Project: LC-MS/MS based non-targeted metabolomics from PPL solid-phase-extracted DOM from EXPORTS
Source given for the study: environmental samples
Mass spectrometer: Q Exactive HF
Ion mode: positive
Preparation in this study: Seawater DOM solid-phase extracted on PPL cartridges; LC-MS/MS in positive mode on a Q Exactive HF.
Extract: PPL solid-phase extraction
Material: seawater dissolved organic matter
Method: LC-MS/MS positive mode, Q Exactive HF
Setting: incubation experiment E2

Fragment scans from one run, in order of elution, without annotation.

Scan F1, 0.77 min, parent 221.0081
197.9920(100)
179.9815(56)
100.0249(45)
82.0143(21)
91.0579(21)
118.0351(18)
73.0474(17)
202.9976(9)
221.0073(7)
80.9483(6)
198.0128(5)
64.0165(4)
126.8958(3)
123.0410(3)
148.1044(2)
111.0812(2)

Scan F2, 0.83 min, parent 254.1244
171.0141(100)
60.0816(23)
194.1167(22)
248.9126(21)
153.0035(17)
230.9009(15)
195.0506(10)
208.1338(8)
236.1651(8)
195.1131(8)
220.9185(8)
180.1019(7)
190.1233(6)
60.0564(6)
180.1380(6)
191.9892(6)
237.1241(6)
236.1304(5)
236.0919(5)
168.1021(5)
202.9518(5)
192.9229(5)
89.0603(5)
70.0659(4)
124.1127(4)
223.1093(4)
164.0701(4)
184.9415(4)
110.0968(4)
108.0817(3)
218.0807(3)
176.1062(3)
212.9042(3)
236.0533(3)
166.1229(3)
80.8778(3)

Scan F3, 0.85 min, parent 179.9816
100.0248(100)
118.0352(43)
82.0144(36)
179.9813(33)
174.9758(5)
123.0405(4)
162.0910(4)
156.9654(3)
141.0511(2)

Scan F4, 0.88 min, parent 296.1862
296.1858(100)
192.9869(20)
190.9886(4)
278.1425(3)
244.9487(3)
278.1047(3)
216.0032(3)
272.9444(2)
74.0971(2)
232.0967(2)
278.1751(2)
267.9654(2)
222.1114(2)
284.9575(2)
94.9643(2)
214.0875(2)

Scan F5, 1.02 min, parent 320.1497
320.1502(100)
74.0970(9)
176.1073(5)
221.9112(5)
260.1028(4)

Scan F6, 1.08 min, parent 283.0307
268.9785(100)
265.1190(19)
266.9985(18)
265.0840(8)
237.0870(8)
269.0095(8)
220.0979(6)
148.0756(5)
247.1082(5)
171.0496(5)
248.0906(5)
265.1517(4)
237.1239(4)
259.8589(4)
140.0708(4)
121.0654(4)
168.0655(4)
189.0618(4)

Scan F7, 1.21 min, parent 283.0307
268.9784(100)
266.9987(16)
265.1176(16)
219.1121(12)
265.0824(8)
247.1065(7)
238.1073(6)
237.1232(6)
110.0604(6)
224.2387(6)
221.1286(6)
266.0997(5)
192.0654(5)
237.0859(5)
195.0771(5)
149.0593(5)
176.1077(5)
265.1490(5)
192.1037(5)
105.0701(5)
152.0690(4)
89.0602(4)
194.0831(4)
138.0533(4)
55.9335(4)
147.0442(4)
119.0852(4)
259.8621(4)

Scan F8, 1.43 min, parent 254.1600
236.0915(100)
248.9128(94)
230.9024(83)
236.1647(78)
208.0962(52)
166.0867(51)
220.9173(44)
148.0754(42)
140.1080(41)
163.0968(39)
138.0902(37)
192.9233(34)
192.1012(34)
251.7902(33)
224.2437(32)
150.0905(32)
236.1267(31)
209.1281(30)
110.0606(30)
180.1033(30)
136.0758(26)
70.0654(26)

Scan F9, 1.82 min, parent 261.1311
261.1288(100)
187.0755(8)
220.0557(8)
143.0862(7)
171.0803(7)
159.0806(7)
215.1060(6)
173.0966(6)
131.0857(6)
145.0649(5)
159.1172(5)
215.0698(5)
243.1107(5)
150.0909(4)
171.1176(4)
219.0652(3)
169.0650(3)
111.0446(3)
96.0491(3)

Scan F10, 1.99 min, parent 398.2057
303.1320(100)
74.0971(65)
285.1660(45)
267.1556(31)
208.0590(27)
285.1216(25)
218.1091(12)
218.1349(10)
326.1476(9)
190.0483(8)
380.0950(7)
303.3322(7)
201.0907(5)
288.0911(5)
352.1083(5)
236.0981(5)
301.0729(5)
306.0978(4)
228.9715(4)
55.0546(4)
139.0390(4)
136.9606(4)
102.0549(4)

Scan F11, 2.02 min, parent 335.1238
335.1214(100)
317.1103(27)
289.1137(18)
122.0600(18)
74.0970(17)
317.1495(16)
225.0893(14)
159.0802(14)
215.1051(13)
243.1025(13)
185.0960(12)
187.0752(12)
201.0907(12)
157.1013(12)
229.0860(11)
171.0809(11)
143.0856(11)
152.0705(11)
299.0992(10)
215.0704(10)
271.1003(10)
171.1159(10)
173.0957(10)
83.0496(10)
197.0964(10)
272.0919(9)
289.0712(9)
199.0750(9)
275.0987(9)
111.0447(9)
124.0759(9)
175.0750(8)
261.1127(8)
145.1009(8)
173.0596(8)
110.0602(8)

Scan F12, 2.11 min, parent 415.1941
415.1952(100)
74.0971(57)
221.0335(11)
333.0952(7)
397.1058(7)
167.0701(6)
241.0845(6)
145.0644(6)
396.6630(6)
173.0385(5)
291.0867(5)
351.1196(5)

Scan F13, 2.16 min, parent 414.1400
74.0971(100)
57.0707(11)
333.0974(6)
189.0929(6)
70.0105(4)

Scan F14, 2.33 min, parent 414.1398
74.0971(100)
57.0706(11)
396.1280(5)
154.0578(5)
328.2416(5)
207.0629(4)
338.0485(4)
86.8829(4)
133.9104(4)
165.0022(4)

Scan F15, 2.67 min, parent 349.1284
331.1279(100)
303.1275(77)
285.1133(67)
74.0970(66)
185.0957(61)
213.0910(60)
197.0961(52)
239.1067(51)
257.1168(48)
313.1096(48)
243.1024(47)
231.1018(47)
215.1058(47)
241.1228(47)
201.0906(46)
219.7511(46)
157.1008(45)
143.0853(39)
159.0804(39)
257.0792(39)
173.0960(39)
303.0905(38)
229.0858(38)
169.1007(37)
109.0648(37)
217.0852(36)
211.1111(35)
285.0779(35)
187.0745(34)
163.0745(34)
187.1115(33)
119.0858(33)
289.1107(30)
161.0965(29)
125.0606(28)
105.0703(28)

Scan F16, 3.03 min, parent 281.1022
124.0758(100)
189.0903(92)
208.1328(80)
122.0603(78)
236.1290(69)
253.1547(64)
147.0807(58)
217.0861(57)
175.0757(56)
175.1123(55)
145.1018(55)
96.0816(53)
161.0962(50)
119.0862(47)
190.1235(47)
191.1072(45)
69.0343(44)
173.0963(44)
263.1367(43)
107.0861(39)
125.0597(37)
235.0954(36)
105.0702(36)
263.0940(36)
207.1002(35)
140.0712(35)
133.0654(34)
97.0654(33)
143.0862(32)
121.0652(32)
135.0809(32)
177.0912(31)
95.0499(30)
217.1226(30)
165.0913(30)
179.1062(30)

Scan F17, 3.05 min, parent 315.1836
315.1812(100)
297.1726(23)
100.0759(19)
279.2053(18)
74.0968(16)
269.1161(15)
163.0751(14)
227.1065(14)
241.1223(13)
157.1010(13)
133.1014(13)
213.0912(13)
159.0795(12)
93.0703(12)
143.0856(12)
135.0808(11)
223.1124(11)
169.1020(11)
297.1138(11)
105.0702(10)
130.0420(10)
255.1022(10)
197.1326(10)
60.0450(10)
187.0752(10)
261.1929(10)
215.1060(9)
149.0967(9)
269.0819(9)
199.1113(9)
69.0340(9)
195.1159(9)
220.1700(9)
159.1167(9)
241.0840(9)
95.0859(9)

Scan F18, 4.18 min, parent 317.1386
271.1334(100)
225.1285(77)
183.1171(77)
229.1228(73)
157.1014(71)
299.1284(65)
197.1326(62)
211.1120(62)
243.1386(60)
171.1176(56)
173.0966(56)
253.1234(53)
199.1124(50)
197.0964(49)
143.0858(48)
187.1117(47)
169.1012(47)
257.1179(45)
253.0876(42)
225.0912(41)
93.0706(40)
215.1077(39)
145.1019(38)
201.0909(36)
161.0959(36)
229.0848(35)
185.0969(35)
213.0905(34)
159.1170(34)
227.1064(34)
83.0496(34)
119.0858(33)
131.0855(33)
201.1281(32)
155.0857(31)
95.0496(31)

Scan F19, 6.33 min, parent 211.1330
123.0807(100)
153.0911(97)
211.1310(85)
151.1118(22)
111.0443(21)
125.0963(18)
165.1270(17)
71.0497(16)
169.1015(12)
193.1218(11)
81.0705(10)
95.0859(10)
155.0854(9)
133.1013(9)
107.0858(8)
113.0602(8)
183.1166(8)
109.0650(8)
119.0857(7)
69.0703(7)
193.1592(6)
141.0919(6)
196.1258(6)
105.0699(5)
175.2215(5)
165.0690(5)
121.1012(5)
98.9839(5)
71.0537(5)
155.0708(5)
111.8933(4)
93.0704(4)

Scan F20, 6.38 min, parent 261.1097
261.1084(100)
215.1069(17)
201.1277(16)
243.1377(16)
215.1432(15)
173.0964(13)
145.1014(13)
173.1317(12)
159.0800(12)
159.1174(10)
157.1009(9)
187.1120(9)
219.1379(9)
171.1169(8)
119.0860(8)
143.0853(8)
201.0912(8)
169.1005(8)
233.1168(8)
161.0956(8)
107.0857(8)
105.0706(7)
243.0998(7)
135.0800(7)
197.1335(6)
133.1013(6)
131.0863(6)
84.9598(6)
121.1005(5)
69.0705(5)
140.0657(5)
175.0754(5)

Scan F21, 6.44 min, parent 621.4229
74.0970(100)
183.1626(48)
185.1588(12)
147.1854(7)
236.1559(4)
384.1699(4)
80.0066(4)
60.0908(4)

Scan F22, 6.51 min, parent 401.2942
74.0971(100)
183.1621(6)
303.3232(5)
173.0967(5)
119.0849(5)
57.0706(4)
295.1690(4)
147.1169(4)
241.1223(4)
243.1369(4)
181.0996(4)
253.1603(4)
81.0703(3)
189.0922(3)

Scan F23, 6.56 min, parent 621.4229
74.0971(100)
183.1625(42)
185.1590(8)
147.1860(7)
303.3288(6)
582.2787(5)
498.1964(4)
403.7212(4)
63.0497(4)

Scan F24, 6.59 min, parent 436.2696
74.0971(100)
57.0706(11)
218.0296(10)
291.1186(2)

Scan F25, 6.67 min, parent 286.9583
98.9846(100)
63.0003(99)
64.9973(56)
125.0001(56)
160.9766(46)
224.9659(29)
162.9735(22)
222.9690(13)
286.9583(9)
74.0970(5)
218.1909(5)
186.9924(3)
226.2165(3)
241.1577(3)
116.9946(3)
199.1109(2)
269.1540(2)
159.1172(2)

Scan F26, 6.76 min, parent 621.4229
74.0970(100)
183.1626(50)
185.1607(11)
147.1858(10)
303.3342(7)
215.8343(5)
215.7572(5)

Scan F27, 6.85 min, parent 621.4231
74.0971(100)
183.1623(40)
185.1598(12)
303.3293(8)
147.1858(6)
380.7825(5)
588.3670(5)
452.7515(4)
229.8075(4)
179.9857(4)

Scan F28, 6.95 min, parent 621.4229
74.0971(100)
183.1626(47)
185.1595(11)
147.1849(10)
160.1499(4)

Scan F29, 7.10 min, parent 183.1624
74.0970(100)
113.9639(35)
131.9745(17)
98.9846(13)
57.0706(10)
159.9688(10)
72.9378(9)
159.9454(5)
127.0157(5)
155.0861(5)
118.9677(4)
56.9430(4)
155.9748(4)
177.9564(4)
141.9590(4)
97.9692(3)
90.9483(3)
168.0935(3)
154.9908(3)
81.0707(3)
116.9662(2)
99.0442(2)
123.1170(2)
123.0803(2)
95.0858(2)
141.9214(2)

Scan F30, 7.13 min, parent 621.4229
74.0970(100)
183.1623(50)
185.1595(11)
147.1857(7)
75.1005(3)
216.0853(3)
